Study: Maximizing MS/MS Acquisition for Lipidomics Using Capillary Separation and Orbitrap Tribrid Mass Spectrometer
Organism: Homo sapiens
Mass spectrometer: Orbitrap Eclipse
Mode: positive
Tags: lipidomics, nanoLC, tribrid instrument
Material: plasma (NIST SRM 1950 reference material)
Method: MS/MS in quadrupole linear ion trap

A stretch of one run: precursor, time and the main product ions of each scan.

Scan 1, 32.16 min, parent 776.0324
149.039:305 150.998:239 169.047:188 184.007:253 221.116:424 222.106:354 223.081:853 224.000:238 224.994:590 225.973:350 227.030:940 228.100:307 229.096:384 239.035:440 240.063:387 241.047:999 241.991:512 243.087:283 297.076:533 297.974:196 299.102:540 299.968:268 301.101:706 302.244:177 303.005:301 371.005:339 372.132:170 373.131:321 428.932:261 470.802:263 512.838:357 516.688:198 544.671:167 545.053:151 580.950:208 718.033:293

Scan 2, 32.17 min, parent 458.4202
56.929:64 71.044:145 74.002:52 82.956:40 84.972:54 88.116:161 103.131:44 109.082:304 111.089:39 120.154:42 120.941:44 125.098:52 127.127:999 139.001:67 153.006:338 165.078:52 174.000:37 181.006:711 184.978:61 199.052:286 203.131:403 207.992:45 209.933:44 241.126:47 249.015:70 291.061:65 308.231:621 315.149:117 331.272:39 358.927:109 363.669:70 374.718:58 388.900:38 402.318:70 402.715:92 440.344:39

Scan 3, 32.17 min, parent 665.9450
149.159:300 166.941:269 215.940:116 220.755:137 221.074:669 222.199:188 225.123:363 226.190:119 227.071:127 239.079:966 240.027:698 280.963:112 299.029:227 299.948:299 387.745:113 403.439:104 415.997:238 429.790:101 431.211:135 456.851:151 457.706:245 472.662:309 486.725:200 487.034:147 498.408:138 499.446:115 499.807:567 513.731:102 514.971:270 528.894:254 541.757:999 623.077:108 623.877:851 624.228:123 630.612:103 648.058:152

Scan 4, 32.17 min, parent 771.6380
86.102:30 125.131:17 149.123:34 167.058:21 184.103:999 185.113:165 186.007:22 221.103:95 224.964:70 227.139:16 239.101:134 280.811:12 281.136:14 295.158:39 298.974:61 369.161:16 428.667:11 612.657:58 630.688:37 647.505:33

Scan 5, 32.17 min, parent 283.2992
54.980:107 56.934:13 88.077:372 142.140:999 142.927:10 268.989:10

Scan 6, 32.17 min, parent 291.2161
56.987:927 58.908:185 66.926:91 68.995:113 70.965:146 81.080:153 82.993:174 85.025:202 95.046:226 97.032:201 98.993:155 101.103:183 105.081:256 108.984:202 111.118:152 121.111:999 123.032:342 133.151:92 135.121:127 137.073:99 147.096:115 148.988:130 173.086:136 178.936:112 188.996:186 195.222:104 196.955:242 199.060:93 213.079:186 217.024:99 219.192:101 221.246:97 231.048:178 233.106:113 245.205:141 273.080:425

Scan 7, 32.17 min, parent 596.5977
59.927:33 66.909:18 81.057:28 82.959:23 85.108:30 97.019:16 109.101:26 111.094:20 123.061:23 137.157:28 167.147:15 213.270:15 225.892:17 238.191:65 255.084:40 256.127:88 266.325:149 274.243:45 284.306:614 285.066:39 299.294:52 302.309:422 339.220:20 340.179:36 368.262:16 402.794:15 416.319:15 459.875:17 462.052:14 473.069:15 537.213:17 543.509:36 560.502:121 561.424:15 561.850:21 578.623:999

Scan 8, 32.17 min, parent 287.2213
55.053:211 57.006:140 62.899:142 68.955:560 72.959:102 81.028:185 85.018:83 93.126:119 95.128:125 97.013:104 99.016:999 111.148:497 117.058:84 118.936:140 120.980:145 123.052:204 125.045:110 131.033:99 143.163:125 148.983:102 161.078:269 162.018:199 162.991:230 171.122:210 173.124:112 175.064:142 177.071:101 180.929:100 185.160:115 199.023:99 201.113:109 209.115:90 213.057:107 228.846:135 269.115:645 270.947:319

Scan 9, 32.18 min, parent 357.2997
54.896:109 56.973:178 68.978:146 71.018:132 72.953:927 74.040:103 74.972:229 81.080:129 84.964:66 92.037:142 93.118:247 96.945:240 99.021:171 109.114:92 111.066:143 115.029:122 121.070:153 123.167:146 135.097:149 137.155:79 149.101:166 175.215:86 184.089:66 189.147:66 203.188:76 247.176:104 250.260:87 265.220:75 271.027:85 285.024:151 285.950:135 287.031:999 298.843:64 304.946:66 339.188:259 340.362:81

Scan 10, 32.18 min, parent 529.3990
59.960:18 86.087:45 102.101:166 103.099:53 104.097:694 184.074:999 258.063:27 346.242:28 473.335:23 511.395:196 511.948:12

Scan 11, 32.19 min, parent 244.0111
54.982:999 56.993:65 57.964:24 69.017:31 70.967:31 72.983:366 84.955:37 94.989:33 97.096:45 100.060:27 101.967:30 103.139:47 105.050:29 111.986:130 113.944:36 123.016:43 130.160:75 132.044:35 133.969:43 139.053:28 141.883:75 143.086:24 157.828:33 158.143:26 160.082:296 162.047:71 169.087:27 169.927:39 180.111:81 181.187:24 184.051:27 187.937:138 191.136:41 198.179:137 216.022:194 226.138:175

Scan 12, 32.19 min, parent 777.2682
91.070:122 149.065:388 150.036:208 150.977:280 167.014:317 168.074:223 169.046:290 184.049:145 221.048:564 222.020:453 223.094:803 224.120:289 225.118:775 226.042:432 227.051:928 228.069:402 229.029:361 239.186:669 240.121:659 241.073:999 242.044:528 243.024:292 283.060:173 295.112:211 296.144:248 297.230:490 298.162:262 299.110:508 300.031:355 301.010:656 302.042:360 302.982:363 315.110:143 371.096:336 372.089:227 373.163:300

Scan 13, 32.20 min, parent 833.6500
86.120:143 109.126:15 131.059:10 146.934:176 148.064:14 184.043:509 185.010:82 341.249:13 342.241:20 355.076:17 549.336:13 628.644:66 649.598:73 650.597:999 651.269:21 651.658:26 652.635:22 653.599:48 653.960:10 773.528:21 774.556:428 775.052:16 775.653:13

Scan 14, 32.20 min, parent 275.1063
42.942:32 44.945:46 57.008:145 80.961:98 85.066:90 89.050:128 92.967:36 95.088:231 104.997:999 107.024:193 109.039:178 120.974:51 123.005:312 133.063:106 134.972:49 137.102:61 140.961:44 145.187:93 147.071:72 149.073:236 159.027:74 160.973:98 163.163:62 165.054:147 172.959:70 179.088:42 187.228:91 191.090:114 197.021:670 201.180:141 215.054:109 217.192:50 219.119:58 229.112:42 247.197:37 257.130:357

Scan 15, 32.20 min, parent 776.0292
149.143:402 150.125:130 151.107:96 167.125:343 168.137:128 169.128:99 221.179:718 222.212:464 223.238:389 224.235:126 225.188:720 226.131:415 227.104:451 228.073:149 239.106:999 240.117:604 241.091:470 242.114:140 281.069:73 282.113:69 283.124:71 295.139:339 296.163:325 297.148:300 298.219:152 299.123:465 300.091:407 301.055:364 302.070:181 313.042:87 314.200:115 315.252:123 369.139:179 370.184:240 371.106:249 372.075:178

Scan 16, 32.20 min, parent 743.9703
86.075:92 183.975:582 185.032:105 224.943:46 355.023:84 356.899:98 384.398:45 384.762:246 399.723:50 412.839:464 427.152:41 427.693:205 441.437:52 441.872:53 454.810:348 468.812:77 469.805:390 470.306:68 478.768:45 483.797:84 484.786:75 495.718:46 496.940:441 511.287:45 511.907:662 525.777:121 526.092:84 538.868:999 539.759:55 554.903:53 567.958:53 578.837:119 591.878:47 620.944:839 622.188:59 725.645:46

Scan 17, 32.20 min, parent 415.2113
56.999:35 60.036:13 71.023:42 73.029:74 74.023:47 80.993:17 85.104:29 86.059:13 90.967:65 92.085:15 99.106:19 101.078:24 106.877:13 111.110:52 119.137:999 120.138:601 122.832:15 129.021:38 133.088:14 136.917:19 147.159:32 151.076:44 151.913:18 177.153:14 202.084:42 216.204:31 255.131:14 275.322:12 339.086:13 344.835:28 345.140:17 345.888:135 346.316:18 363.148:15 374.044:18 398.275:31

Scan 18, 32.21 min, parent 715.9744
355.425:85 357.697:140 384.765:413 385.473:301 385.951:395 399.866:143 401.915:86 426.737:174 427.747:859 441.800:204 442.783:263 443.962:92 469.005:251 469.887:675 483.682:126 484.843:410 486.111:84 495.594:84 496.058:84 497.011:141 511.945:999 514.772:122 515.862:260 516.783:145 523.025:181 538.033:93 539.001:91 542.988:103 543.868:373 564.890:212 565.331:103 565.872:255 578.892:101 579.981:692 592.933:282 607.017:570

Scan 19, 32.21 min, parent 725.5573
69.010:14 86.077:85 134.120:11 146.925:88 155.148:13 159.084:14 184.074:45 199.179:15 202.095:18 203.204:11 223.271:12 361.229:14 362.192:45 376.233:25 393.890:11 395.431:23 403.128:19 413.871:15 417.045:11 429.510:18 476.848:25 502.447:34 517.743:12 542.084:30 542.538:999 543.353:31 579.539:17 582.619:11 584.427:20 601.403:53 613.487:20 666.116:13 666.553:706 667.335:13 669.679:21 707.728:24

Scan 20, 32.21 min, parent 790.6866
86.033:53 87.057:13 104.096:10 125.087:12 146.848:14 184.023:999 185.024:203 186.048:113 607.444:16 731.491:44

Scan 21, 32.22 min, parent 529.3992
85.083:22 86.026:55 86.977:26 95.019:25 102.089:109 103.026:22 104.082:847 105.137:250 119.015:18 123.163:17 127.109:34 129.135:17 144.892:18 147.009:16 184.091:999 185.072:370 209.145:15 234.173:26 257.973:28 325.127:19 332.237:21 369.114:129 394.302:33 402.174:35 404.102:23 411.474:18 421.364:17 453.196:55 471.269:41 473.901:23 474.494:74 480.092:62 495.539:16 512.380:229 512.732:56 513.379:57

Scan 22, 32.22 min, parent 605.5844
67.004:47 69.029:47 71.083:42 81.043:89 83.102:66 95.011:108 97.049:58 98.085:17 99.098:18 109.087:66 111.036:21 112.050:11 121.050:63 125.087:16 135.074:46 137.161:15 149.091:13 151.059:16 172.072:18 225.210:42 243.278:17 247.305:13 254.259:13 264.237:77 265.305:68 267.156:12 272.185:24 299.307:984 346.355:999 472.795:18 549.329:19 563.925:17 569.674:15 570.517:854 571.104:29 587.588:20

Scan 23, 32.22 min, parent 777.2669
72.953:198 149.030:322 150.110:160 151.035:240 166.957:187 167.960:140 169.011:358 221.020:339 222.000:473 223.074:632 224.039:480 225.099:603 226.099:441 227.102:999 227.972:290 228.993:482 238.981:544 240.080:458 241.127:959 242.222:453 243.066:505 296.143:157 297.091:354 298.111:300 298.799:142 299.180:239 300.075:270 301.039:678 302.119:513 303.055:331 371.282:142 372.090:172 373.165:246 374.101:210 596.551:241 719.046:195

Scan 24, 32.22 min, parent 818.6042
73.985:13 111.147:13 125.004:18 146.960:43 184.014:999 185.124:117 186.090:53 264.060:12 355.064:13 507.947:13 508.541:23 550.239:15 613.671:24 635.605:172 638.691:11 656.566:14 758.668:18 759.594:250

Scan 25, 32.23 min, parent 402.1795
54.909:30 72.931:80 81.113:37 91.040:60 99.108:999 100.063:400 129.049:120 139.031:86 148.987:109 150.030:87 156.957:47 167.015:127 167.927:53 171.120:203 184.898:70 185.210:53 202.138:34 220.816:45 221.218:144 222.112:250 224.970:300 225.976:464 227.055:84 227.961:35 239.041:171 240.019:321 282.012:52 295.193:133 296.013:198 296.314:160 299.052:72 299.814:128 300.353:33 312.960:54 314.118:160 385.432:37

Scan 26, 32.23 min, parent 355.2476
56.932:112 59.041:14 67.082:22 71.019:27 72.977:694 74.972:24 81.105:22 83.045:15 85.057:28 91.022:585 93.091:14 95.033:17 97.058:26 112.944:13 123.074:42 127.028:14 134.998:14 147.107:35 149.039:27 151.123:17 165.108:36 178.954:14 193.041:19 199.030:18 203.004:14 211.079:14 221.110:21 249.220:94 267.231:83 268.990:140 277.114:44 285.065:999 295.028:13 302.946:19 337.351:24 338.901:14

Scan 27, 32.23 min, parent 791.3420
85.005:15 86.011:46 104.094:15 125.010:16 146.963:12 184.102:999 185.060:29 185.826:11 264.235:89 282.274:12 314.324:79 315.305:160 587.482:11 609.439:13 609.761:12 651.588:40 733.603:74 775.282:53

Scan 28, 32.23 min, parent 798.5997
86.061:36 121.105:18 124.958:16 184.013:931 185.029:72 186.070:39 238.238:29 250.220:238 252.232:82 263.902:38 264.283:999 265.327:12 268.244:11 282.248:124 354.346:44 368.424:12 588.716:39 600.660:149 602.583:48 615.451:22 618.352:19 618.714:231 739.481:16 780.731:97 798.593:76

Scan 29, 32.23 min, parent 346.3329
54.992:225 57.028:341 62.094:221 66.991:374 69.048:912 71.048:340 72.040:432 73.076:224 81.104:819 83.102:926 84.079:266 85.049:205 85.964:210 87.016:481 95.058:858 96.128:281 97.104:659 97.933:226 98.916:999 100.117:190 101.039:292 106.918:287 107.970:205 110.031:444 111.137:561 121.058:747 128.046:361 135.089:808 137.142:199 139.103:353 149.103:252 199.170:211 246.122:436 254.304:193 272.259:269 329.201:187

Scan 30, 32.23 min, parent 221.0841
44.919:26 54.954:18 56.947:61 58.949:15 69.005:27 71.027:17 72.979:221 73.992:26 75.019:84 80.971:23 83.018:24 89.053:22 91.093:170 92.129:26 93.071:99 95.090:32 97.028:29 99.098:23 104.986:28 107.096:30 109.095:39 111.045:14 121.124:55 122.980:20 135.011:36 139.139:23 149.017:999 162.996:26 165.031:20 166.937:17 176.986:72 179.137:14 181.099:46 194.990:25 209.094:48 210.791:14

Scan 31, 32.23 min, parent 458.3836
71.001:81 72.055:40 74.042:44 98.931:34 102.059:62 109.048:143 119.101:33 127.104:999 128.993:33 133.098:55 135.053:67 147.055:42 148.958:49 153.066:149 181.025:350 185.123:171 194.220:44 198.828:42 199.145:319 201.960:67 202.999:523 209.189:72 263.893:39 270.797:50 280.243:35 294.248:54 308.077:277 315.069:104 359.204:63 366.651:36 369.376:54 393.035:38 399.239:60 402.279:56 430.166:34 441.523:33

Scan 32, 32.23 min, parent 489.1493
73.006:196 74.022:93 90.989:204 105.044:492 106.980:31 119.094:111 120.142:40 122.986:224 132.885:31 135.051:61 148.901:144 167.042:116 189.908:51 229.015:66 239.182:34 241.065:57 265.189:35 282.917:32 321.035:56 328.242:84 359.122:50 376.708:29 377.194:139 393.378:34 400.926:829 401.462:30 411.091:230 411.487:87 418.355:51 418.922:999 419.366:93 419.783:30 427.963:36 433.196:42 453.116:37 471.488:39

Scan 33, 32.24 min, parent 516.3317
73.964:37 85.116:130 87.064:20 88.103:72 89.988:24 94.980:52 102.100:999 119.030:329 121.112:21 126.916:37 135.016:32 135.899:23 146.944:29 175.038:19 185.099:30 194.229:32 201.868:32 218.105:23 240.935:20 267.179:20 294.930:27 313.168:64 326.967:26 327.300:215 355.236:286 404.102:72 404.429:38 414.268:71 415.242:111 417.268:20 435.428:37 457.090:28 460.338:44 464.300:29 481.520:20 499.326:31

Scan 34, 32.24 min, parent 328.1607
57.001:90 70.024:20 71.039:83 72.942:36 83.048:28 88.884:27 91.036:56 93.041:27 95.008:60 99.000:247 122.890:22 133.925:20 142.921:27 153.106:35 153.899:58 158.989:44 161.022:26 162.975:24 205.089:26 208.908:31 221.105:907 223.921:20 225.062:411 227.004:143 229.036:36 232.937:75 238.039:20 239.058:999 239.785:29 251.057:61 252.092:23 265.272:24 275.181:23 283.321:19 310.174:25 311.256:54

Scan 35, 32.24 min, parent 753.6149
73.033:26 86.050:37 125.068:15 149.062:52 167.047:41 184.077:999 185.043:260 186.004:95 221.075:81 225.001:124 226.990:22 239.060:126 280.951:15 295.068:33 299.042:90 355.005:12 369.132:16 570.638:76

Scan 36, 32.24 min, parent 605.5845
67.000:54 69.072:30 71.013:47 71.961:22 81.063:89 83.038:65 85.057:34 86.086:33 94.976:122 95.975:42 97.098:68 107.035:30 109.020:67 110.087:26 121.111:61 121.895:22 122.992:41 135.093:33 148.934:21 150.178:29 184.089:68 225.249:90 265.094:20 266.261:57 284.151:39 299.318:698 300.315:671 300.769:26 346.359:516 347.375:645 522.812:20 570.740:47 571.618:999 572.219:34 588.526:30 589.079:19

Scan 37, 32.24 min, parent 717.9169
86.093:74 184.009:999 358.868:51 384.755:210 385.749:135 386.777:196 387.179:76 399.738:96 401.715:164 427.662:64 428.735:306 441.878:61 442.863:49 468.000:59 468.937:66 469.965:79 470.951:298 479.761:83 485.825:165 498.836:75 511.083:67 511.943:50 512.900:449 516.743:162 517.836:57 523.564:61 527.725:71 538.964:65 544.975:159 565.815:146 566.731:66 580.996:278 593.932:117 607.940:158 608.968:79 657.968:81

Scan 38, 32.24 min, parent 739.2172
73.081:92 86.004:27 87.113:21 91.080:65 104.064:12 122.909:16 124.915:22 149.045:134 167.033:212 184.135:999 185.048:176 201.150:14 220.771:31 221.128:381 225.092:539 227.038:88 238.997:736 281.103:25 284.866:43 295.136:93 299.067:299 312.950:13 355.118:65 358.919:16 359.378:23 384.793:13 386.026:14 386.890:15 414.888:15 516.750:16 528.043:14 550.962:18 556.393:23 661.000:30 708.988:18 721.045:27

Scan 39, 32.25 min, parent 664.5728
174.892:25 262.287:22 367.284:12 383.187:12 384.108:28 395.271:36 411.142:12 414.731:27 429.822:14 439.255:106 440.215:166 456.768:22 471.852:13 495.331:413 496.318:999 497.052:12 498.792:36 513.776:39 527.859:18 540.882:69 551.369:246 551.944:24 552.407:811 580.861:13 607.371:55 607.749:14 608.383:520 609.017:18 622.811:37 629.555:13 647.179:17 647.675:89

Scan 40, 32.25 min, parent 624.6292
83.089:53 94.998:38 97.087:72 98.029:37 109.123:45 123.003:70 133.084:54 137.014:42 149.036:98 167.013:102 221.135:377 224.998:296 226.984:35 239.034:522 263.923:27 266.982:31 267.296:29 284.324:592 284.930:53 295.007:213 299.060:310 302.200:319 325.052:57 339.287:39 340.254:128 354.985:61 369.160:211 512.192:27 515.820:31 542.968:33 571.532:68 588.541:89 589.492:34 606.639:940 607.036:99 624.620:999
